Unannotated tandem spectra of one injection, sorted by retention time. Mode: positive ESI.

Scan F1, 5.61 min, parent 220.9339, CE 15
peak 128.0605 I=51.1
peak 134.9408 I=50.4
peak 142.0794 I=35.5
peak 149.0224 I=100.0
peak 152.0504 I=57.8
peak 160.0934 I=91.1
peak 162.9783 I=57.8
peak 166.0860 I=51.1
peak 178.1323 I=60.0
peak 179.0853 I=80.0
peak 194.9605 I=80.0

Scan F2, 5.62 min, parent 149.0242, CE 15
peak 106.0353 I=25.5
peak 131.0633 I=87.3
peak 132.0787 I=54.5
peak 133.0110 I=100.0
peak 133.0579 I=29.1

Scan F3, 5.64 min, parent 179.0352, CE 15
peak 103.9566 I=96.6
peak 105.9573 I=33.5
peak 107.0589 I=8.6
peak 107.0864 I=9.4
peak 120.9821 I=100.0
peak 121.9776 I=10.3
peak 122.9826 I=13.9
peak 126.8573 I=12.9
peak 138.0458 I=9.8
peak 140.9932 I=13.3
peak 149.0416 I=28.3
peak 155.0975 I=12.8
peak 168.8055 I=8.2
peak 176.0586 I=10.7

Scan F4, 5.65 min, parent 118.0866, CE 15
peak 118.0870 I=100.0

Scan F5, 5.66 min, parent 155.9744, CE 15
peak 111.9863 I=90.8
peak 113.9490 I=36.9
peak 113.9659 I=24.6
peak 114.9479 I=100.0
peak 142.0632 I=33.8
peak 143.0738 I=61.5

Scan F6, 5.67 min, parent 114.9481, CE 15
peak 103.2525 I=100.0

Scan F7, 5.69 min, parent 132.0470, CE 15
peak 108.2467 I=49.7
peak 122.8937 I=100.0
peak 126.1172 I=62.5

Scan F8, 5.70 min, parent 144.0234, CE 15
peak 117.0106 I=100.0
peak 133.2158 I=44.6

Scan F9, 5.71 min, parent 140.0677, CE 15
peak 112.7727 I=45.0
peak 116.1539 I=87.5
peak 135.4312 I=100.0

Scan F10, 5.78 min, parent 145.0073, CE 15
peak 113.0527 I=33.3
peak 121.0278 I=75.4
peak 130.0105 I=54.4
peak 133.0156 I=42.1
peak 133.0773 I=100.0

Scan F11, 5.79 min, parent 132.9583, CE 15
peak 114.0388 I=100.0
peak 118.0572 I=33.3
peak 118.6449 I=36.7

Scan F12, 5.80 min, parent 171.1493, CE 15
peak 106.9634 I=88.9
peak 113.9416 I=30.9
peak 114.9485 I=39.8
peak 115.0516 I=32.7
peak 116.0018 I=25.5
peak 120.9556 I=27.0
peak 126.9726 I=47.3
peak 130.0405 I=98.2
peak 132.9569 I=100.0
peak 138.9460 I=38.2
peak 142.0755 I=41.6

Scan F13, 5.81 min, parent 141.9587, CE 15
peak 121.0075 I=100.0
peak 121.7488 I=51.7
peak 126.7575 I=62.1

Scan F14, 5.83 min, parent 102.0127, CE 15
peak 102.1699 I=100.0
peak 102.2918 I=79.2

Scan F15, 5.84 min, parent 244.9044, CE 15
peak 109.0760 I=43.9
peak 128.9126 I=60.0
peak 147.9105 I=82.0
peak 150.9125 I=62.0
peak 153.0681 I=93.9
peak 160.9683 I=100.0
peak 172.1136 I=42.0
peak 173.1070 I=68.0
peak 189.0263 I=60.0
peak 193.9797 I=84.0
peak 194.9764 I=62.0
peak 202.0308 I=64.0
peak 218.0654 I=44.0
peak 234.7960 I=46.0

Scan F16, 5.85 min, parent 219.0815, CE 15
peak 118.9061 I=20.3
peak 133.0131 I=58.1
peak 137.0410 I=100.0
peak 147.9363 I=20.3
peak 159.0930 I=23.0
peak 164.9850 I=21.6
peak 166.0972 I=66.2
peak 181.0172 I=39.2
peak 190.8325 I=20.3

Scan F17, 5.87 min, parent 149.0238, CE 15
peak 115.0028 I=49.2
peak 131.0642 I=83.5
peak 131.1796 I=39.4
peak 133.0156 I=100.0

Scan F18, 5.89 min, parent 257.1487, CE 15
peak 118.0644 I=100.0
peak 138.0021 I=38.1
peak 140.0715 I=41.3
peak 144.8504 I=54.0
peak 150.8378 I=54.0
peak 157.1894 I=38.1
peak 166.1700 I=61.9
peak 167.8226 I=36.5
peak 172.8627 I=71.4
peak 175.0993 I=46.0
peak 182.9129 I=49.2
peak 184.0728 I=38.1
peak 192.8611 I=46.0
peak 207.0650 I=85.7

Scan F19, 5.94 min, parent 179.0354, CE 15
peak 102.9955 I=8.8
peak 103.9565 I=27.2
peak 105.9541 I=19.7
peak 120.9824 I=100.0
peak 121.9889 I=7.0
peak 122.9784 I=61.4
peak 123.9815 I=8.8
peak 137.0275 I=10.9
peak 140.9939 I=13.3
peak 144.0256 I=8.5
peak 160.9436 I=7.9
peak 166.1451 I=10.3
peak 166.8422 I=10.6
peak 179.0348 I=8.8

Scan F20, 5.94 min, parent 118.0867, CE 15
peak 118.0853 I=100.0

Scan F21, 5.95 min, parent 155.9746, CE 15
peak 114.9482 I=100.0
peak 119.8538 I=24.7
peak 141.0693 I=39.7
peak 148.0433 I=27.4

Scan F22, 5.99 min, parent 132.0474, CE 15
peak 103.0286 I=100.0
peak 104.0146 I=75.0
peak 124.9767 I=78.6

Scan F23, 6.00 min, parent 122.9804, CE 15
peak 112.8388 I=23.0
peak 119.2965 I=100.0

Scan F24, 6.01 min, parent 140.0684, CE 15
peak 102.0130 I=58.5
peak 102.9977 I=100.0

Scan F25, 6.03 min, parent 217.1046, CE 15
peak 109.9703 I=50.6
peak 118.9229 I=66.0
peak 127.9604 I=100.0
peak 148.9268 I=37.3
peak 157.0414 I=39.6
peak 158.9976 I=50.9
peak 189.0918 I=69.8
peak 190.0698 I=45.3

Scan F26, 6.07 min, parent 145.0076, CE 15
peak 103.9553 I=34.1
peak 112.9583 I=63.6
peak 131.0642 I=100.0
peak 135.1185 I=78.8

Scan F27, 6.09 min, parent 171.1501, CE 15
peak 111.9826 I=83.3
peak 111.9865 I=90.3
peak 112.9511 I=63.2
peak 114.9479 I=69.1
peak 136.9717 I=100.0
peak 171.1487 I=50.0

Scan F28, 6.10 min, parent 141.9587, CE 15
peak 102.0162 I=100.0

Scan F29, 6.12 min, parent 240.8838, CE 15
peak 106.8774 I=30.6
peak 108.8455 I=31.8
peak 118.0742 I=36.2
peak 136.8855 I=43.5
peak 143.8891 I=31.8
peak 160.0769 I=54.1
peak 171.8582 I=28.2
peak 173.8185 I=64.7
peak 181.9908 I=58.8
peak 186.9489 I=42.4
peak 192.7900 I=34.1
peak 205.0819 I=56.5
peak 211.1115 I=30.6
peak 215.1188 I=100.0

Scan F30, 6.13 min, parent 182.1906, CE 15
peak 100.1124 I=31.8
peak 102.9977 I=25.9
peak 105.9531 I=35.8
peak 118.9976 I=100.0
peak 122.9809 I=18.4
peak 123.0438 I=32.1
peak 128.1475 I=62.9
peak 138.9648 I=25.9
peak 145.0081 I=43.2
peak 162.9387 I=50.6
peak 166.0326 I=59.3
peak 166.9545 I=24.4

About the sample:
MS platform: Waters SYNAPT G2-S
